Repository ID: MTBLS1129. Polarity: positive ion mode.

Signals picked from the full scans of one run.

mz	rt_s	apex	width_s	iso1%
639.678	23	4.7e3	2	52
358.021	23	4.0e3	2	-
689.217	23	3.8e3	2	-
345.214	23	3.8e3	2	-
375.222	23	3.7e3	3	-
327.070	24	1.7e4	2	-
194.047	24	1.5e4	2	10
277.103	24	1.5e4	1	-
620.701	24	1.4e4	2	51
330.061	24	1.4e4	2	-
188.127	24	1.4e4	2	-
303.131	24	1.2e4	1	-
314.086	24	1.2e4	2	-
150.076	24	1.2e4	2	-
112.048	24	1.1e4	2	-
366.142	24	1.1e4	2	-
136.060	24	8.1e3	2	-
329.147	24	6.9e3	1	-
362.016	24	6.6e3	2	-
431.047	24	5.7e3	2	-
346.043	24	5.5e3	2	-
324.059	24	5.3e3	2	-
187.107	24	5.1e3	1	-
152.056	24	4.9e3	1	-
173.091	24	4.9e3	2	-
231.098	24	4.6e3	2	-
379.139	24	4.2e3	2	-
293.945	24	3.6e3	3	-
177.547	24	3.5e3	2	-
186.112	24	9.6e3	2	-
234.908	24	8.9e3	6	-
192.159	24	7.0e3	2	-
279.096	24	6.7e3	3	-
139.049	24	6.4e3	1	-
332.886	24	6.4e3	3	-
267.059	24	6.2e3	2	-
144.100	24	4.4e3	2	-
376.134	24	4.3e3	3	-
370.841	24	3.8e3	5	-
247.141	24	1.8e4	2	-
275.933	24	1.1e4	3	-
192.031	24	8.1e3	2	-
145.048	24	7.9e3	2	-
100.020	24	7.3e3	2	-
223.965	24	5.5e3	2	-
261.948	24	4.2e3	5	-
207.096	24	3.6e3	2	-
193.930	25	1.2e4	9	11
131.929	25	3.6e3	9	-
275.936	25	1.1e4	6	-
147.111	25	5.2e3	7	-
154.941	25	4.1e3	4	-
176.121	25	8.0e3	4	10
279.092	25	6.9e3	3	-
161.979	26	1.3e4	7	14
202.038	26	7.0e3	3	-
163.969	26	4.1e3	10	-
233.915	26	3.7e3	8	-
236.073	26	1.5e4	2	-
218.983	27	1.5e4	7	-
179.989	27	5.9e3	8	-
204.995	27	9.8e3	7	-
207.986	27	5.8e3	8	-
195.968	27	2.6e4	9	-
248.958	27	6.9e3	4	-
192.007	27	5.0e3	3	-
266.892	27	3.5e3	5	-
236.070	28	1.5e4	2	-
270.952	28	6.9e3	6	-
223.962	28	6.0e3	4	-
431.046	28	5.4e3	5	17
169.036	28	4.4e3	4	-
172.975	29	4.3e3	3	-
112.005	29	5.2e3	7	-
266.888	29	4.0e3	3	-
167.012	30	4.8e3	7	-
154.989	30	4.8e3	5	-
236.995	30	3.9e3	3	-
165.046	30	3.8e3	7	-
236.073	31	1.6e4	3	-
142.975	31	6.8e3	6	-
159.968	31	6.5e3	5	-
123.039	31	5.2e3	6	-
160.984	31	4.4e3	3	-
139.016	31	3.7e3	5	-
128.949	31	1.8e4	8	-
128.018	31	1.2e4	6	-
192.031	31	5.9e3	2	-
141.001	31	2.2e4	2	-
88.021	31	1.4e4	2	-
151.033	31	1.0e4	1	-
280.094	31	9.8e3	1	-
160.133	32	2.0e4	2	10
277.103	32	9.4e3	1	-
390.987	32	1.8e4	2	-
268.060	32	1.5e4	1	-
181.009	32	9.0e3	2	-
620.691	32	7.5e3	2	43
212.962	32	4.7e3	1	-
105.513	32	4.3e3	2	-
699.538	32	4.0e3	2	84
267.059	33	2.6e4	2	-
192.009	33	2.3e4	1	-
327.068	33	2.2e4	2	12
146.028	33	2.1e4	2	-
331.044	33	1.6e4	2	-
139.050	33	1.6e4	2	-
186.113	33	1.6e4	1	-
368.992	33	1.5e4	2	-
150.981	33	1.3e4	1	-
657.231	33	1.3e4	2	28
96.009	33	9.6e3	2	-
376.936	33	8.8e3	2	-
287.017	33	7.7e3	2	-
222.037	33	6.7e3	3	-
100.022	33	6.5e3	2	-
209.056	33	6.2e3	1	-
375.013	33	6.1e3	2	-
274.093	33	5.5e3	3	-
329.031	33	5.1e3	1	-
177.547	33	5.1e3	2	-
233.037	33	4.6e3	1	-
415.045	33	4.5e3	3	-
245.077	33	4.4e3	2	-
207.096	33	4.3e3	1	-
121.012	33	4.3e3	2	-
96.509	33	4.1e3	2	-
884.283	33	3.9e3	2	74
366.139	33	3.9e3	3	-
112.050	33	1.5e4	2	-
324.057	33	8.8e3	2	-
319.008	33	7.3e3	2	-
261.057	33	7.0e3	5	-
192.159	33	6.3e3	2	-
259.134	33	4.5e3	2	-
346.036	33	4.2e3	2	-
431.040	33	3.8e3	2	-
161.012	33	3.8e3	2	-
362.011	33	3.7e3	2	-
309.049	33	2.4e4	2	10
173.012	33	1.2e4	3	-
124.040	33	9.6e3	2	-
244.971	33	7.3e3	3	-
146.997	33	5.3e3	3	-
353.012	33	4.8e3	2	-
180.544	33	4.0e3	4	-
156.039	33	3.8e3	1	-
101.008	33	3.6e3	2	-
128.986	34	2.5e4	2	-
136.025	34	2.3e4	2	-
119.019	34	1.9e4	1	-
236.070	34	1.8e4	4	-
154.035	34	9.4e3	3	-
297.015	34	8.8e3	3	-
316.987	34	7.7e3	2	-
210.985	34	4.8e3	3	-
174.003	34	4.5e3	2	-
185.030	34	4.5e3	2	-
145.050	34	8.1e3	2	-
393.004	34	7.6e3	2	-
260.043	34	6.9e3	3	-
206.034	34	5.7e3	1	-
183.008	34	5.5e3	3	-
354.940	34	4.9e3	3	-
204.380	34	4.1e3	2	-
346.997	34	2.2e4	3	-
302.971	34	9.3e3	4	-
279.092	34	6.7e3	4	-
148.043	34	6.6e3	2	-
158.506	34	5.6e3	3	-
191.982	34	5.4e3	2	-
365.005	34	5.2e3	2	-
299.172	34	5.2e3	3	-
172.044	34	4.2e3	2	-
167.511	34	4.0e3	3	-
337.054	34	5.5e3	2	-
362.005	34	4.3e3	2	-
135.028	35	7.3e3	3	-
96.045	35	5.3e3	2	-
324.044	35	2.6e4	2	13
316.125	35	9.1e3	3	16
249.046	35	7.4e3	3	-
87.026	35	5.8e3	2	-
439.011	35	4.8e3	3	-
313.050	35	4.8e3	6	-
422.019	35	3.6e3	3	-
313.055	35	6.4e3	3	-
317.537	35	4.9e3	2	-
401.061	36	1.1e4	2	15
347.006	36	6.6e3	2	-
393.023	36	5.6e3	2	36
208.974	36	5.4e3	3	-
308.088	36	4.9e3	3	-
295.061	36	1.8e4	2	18
138.670	36	1.4e4	2	-
120.020	36	1.4e4	3	7
358.046	36	1.3e4	2	-
288.029	36	1.2e4	2	30
292.002	36	1.1e4	2	23
341.058	36	1.0e4	2	35
94.040	36	8.7e3	3	-
327.000	36	8.7e3	2	-
300.007	36	8.5e3	2	-
375.024	36	7.0e3	2	-
140.113	36	6.4e3	2	-
138.779	36	6.0e3	1	-
256.990	36	5.2e3	3	-
207.020	36	4.7e3	3	-
290.976	36	4.6e3	3	-
394.985	36	4.4e3	2	-
362.984	36	4.2e3	3	-
329.040	36	4.1e3	2	-
379.001	36	3.8e3	2	-
247.141	36	2.5e4	3	-
156.020	36	2.0e4	3	13
117.520	36	1.3e4	3	-
236.970	36	1.3e4	3	-
108.514	36	1.1e4	3	-
239.009	36	9.3e3	3	-
216.020	36	7.4e3	3	-
88.001	36	7.1e3	3	-
97.006	36	4.6e3	2	-
177.025	36	4.5e3	5	-
126.525	36	4.4e3	3	-
255.997	36	3.6e3	4	-
166.073	38	1.2e4	3	-
258.110	38	3.5e3	1	-
218.980	38	4.6e3	3	-
110.009	39	2.4e4	2	-
229.155	39	6.5e3	2	-
134.118	39	5.9e3	19	-
154.990	39	6.5e3	6	-
236.073	39	1.6e4	2	-
283.120	40	1.9e4	4	-
279.092	40	6.6e3	4	-
135.030	41	7.1e3	3	-
253.985	41	6.0e3	3	-
470.997	41	5.6e3	3	-
288.962	41	1.5e4	3	-
255.006	41	1.3e4	5	-
125.517	41	9.7e3	4	-
296.031	41	7.4e3	4	-
237.995	41	6.4e3	4	-
262.044	41	6.1e3	3	-
418.003	41	5.7e3	3	-
389.029	41	5.1e3	3	-
449.070	41	4.1e3	2	47
448.011	41	4.0e3	3	-
426.973	41	4.0e3	3	-
320.029	41	2.2e4	3	-
172.014	41	1.8e4	3	-
232.013	41	1.7e4	4	-
250.025	41	1.7e4	4	-
153.330	41	1.1e4	2	-
181.021	41	1.1e4	3	-
510.008	41	1.1e4	3	21
273.041	41	1.0e4	3	-
278.020	41	9.7e3	4	-
366.034	41	9.7e3	3	20
361.031	41	9.2e3	3	-
167.998	41	7.7e3	3	-
209.023	41	6.5e3	3	-
269.529	41	6.3e3	3	-
338.040	41	6.3e3	3	-
116.512	41	6.2e3	4	-
252.968	41	5.8e3	4	-
257.063	41	5.6e3	4	-
320.944	41	5.4e3	5	-
198.023	41	5.2e3	2	-
327.045	41	5.0e3	3	-
134.522	41	4.8e3	4	-
306.976	41	4.6e3	3	-
487.017	41	4.5e3	3	-
532.997	41	4.2e3	3	-
494.036	41	4.0e3	2	51
121.991	41	4.0e3	4	-
280.050	41	3.8e3	3	-
221.014	42	1.1e4	2	24
227.035	42	7.7e3	2	-
84.045	42	6.4e3	4	-
198.027	42	5.1e3	3	-
358.996	42	4.5e3	3	-
268.036	42	3.9e3	3	-
241.153	42	6.0e3	4	-
303.132	42	9.8e3	3	-
249.152	43	7.5e3	7	-
279.096	43	6.2e3	2	-
128.950	44	2.1e4	319	-
112.979	44	3.9e3	7	-
259.104	44	1.7e4	6	-
127.063	44	6.7e3	3	-
297.059	45	2.3e4	5	-
257.979	45	4.2e3	3	-
130.966	45	1.7e4	77	-
185.023	45	4.3e3	8	-
96.961	46	3.6e3	51	-
255.942	46	5.3e3	4	-
203.035	46	6.1e3	10	-
220.023	46	3.9e3	3	-
279.092	48	6.8e3	6	-
218.980	48	5.2e3	4	-
188.037	48	9.7e3	5	-
240.108	48	6.3e3	4	-
257.975	48	4.0e3	3	-
180.541	49	7.0e3	6	-
133.049	49	5.5e3	6	-
388.066	49	4.9e3	6	-
248.558	49	3.9e3	6	-
118.123	49	6.2e3	13	-
213.513	49	4.9e3	7	-
345.000	49	4.8e3	6	-
346.019	49	1.6e4	6	-
347.038	49	1.3e4	6	-
181.026	49	6.7e3	3	-
278.064	49	4.3e3	5	-
332.010	49	4.3e3	5	29
261.061	50	1.8e4	3	-
380.995	50	1.2e4	6	-
412.980	50	7.0e3	7	-
261.057	50	1.8e4	8	-
203.007	50	1.6e4	4	-
192.009	50	1.5e4	6	-
364.063	50	5.7e3	8	-
306.026	50	3.6e3	3	30
313.051	50	2.6e4	6	22
210.019	50	1.2e4	6	-
196.987	50	1.1e4	7	-
573.098	50	1.1e4	4	29
386.083	50	5.7e3	3	39
251.084	50	5.2e3	4	-
399.002	50	4.9e3	7	-
172.036	50	4.6e3	6	-
264.051	51	2.5e4	5	20
405.057	51	1.5e4	4	30
590.091	51	5.5e3	4	27
395.049	51	5.3e3	5	-
625.063	51	5.1e3	4	37
397.006	51	4.1e3	8	-
283.024	51	1.9e4	6	-
373.560	51	6.4e3	3	-
251.081	51	5.8e3	3	-
527.089	51	7.2e3	4	23
562.064	51	5.3e3	3	48
746.107	51	4.2e3	3	34
448.117	51	4.2e3	3	38
510.105	51	4.0e3	4	-
464.097	51	2.4e4	3	20
118.066	51	1.5e4	4	-
708.166	51	4.4e3	3	32
117.057	51	4.0e3	4	-
510.100	51	3.9e3	4	-
226.043	51	3.8e3	3	-
121.065	52	1.2e4	4	9
109.064	52	4.3e3	4	-
683.113	52	4.1e3	3	-
77.039	52	4.1e3	5	-
342.064	52	3.8e3	4	25
376.129	52	2.0e4	5	15
204.063	52	1.6e4	4	9
401.100	52	1.2e4	3	-
220.026	52	6.8e3	8	-
103.054	52	4.7e3	4	-
414.077	52	4.0e3	3	-
317.998	53	9.7e3	4	17
349.987	53	5.6e3	4	-
301.076	53	4.6e3	8	-
248.149	53	2.5e4	7	13
170.012	54	6.2e3	4	-
230.187	54	3.8e3	3	-
180.520	54	3.6e3	2	-
360.025	54	6.4e3	5	16
351.120	54	3.6e3	2	-
344.058	55	6.5e3	5	17
322.076	55	6.3e3	5	-
189.007	55	3.6e3	3	-
233.046	55	5.2e3	2	-
347.150	55	4.3e3	3	28
200.077	55	4.2e3	3	-
189.521	55	4.0e3	5	-
301.142	56	4.6e3	2	-
180.516	56	3.7e3	5	-
319.152	56	3.7e3	2	-
279.092	56	8.7e3	6	-
232.927	56	4.7e3	1	-
272.933	57	4.1e3	5	-
281.086	57	6.3e3	2	-
236.999	57	4.7e3	7	-
218.977	57	4.5e3	4	-
272.936	57	3.9e3	9	-
257.975	58	5.7e3	10	-
118.122	58	5.6e3	3	-
220.026	58	4.9e3	3	-
129.979	58	3.5e3	6	-
236.073	58	2.2e4	4	-
176.038	58	1.3e4	3	-
236.995	58	4.8e3	3	-
126.995	59	4.1e3	8	-
199.188	59	3.6e3	38	-
359.041	60	3.8e3	5	-
275.090	60	8.0e3	2	-
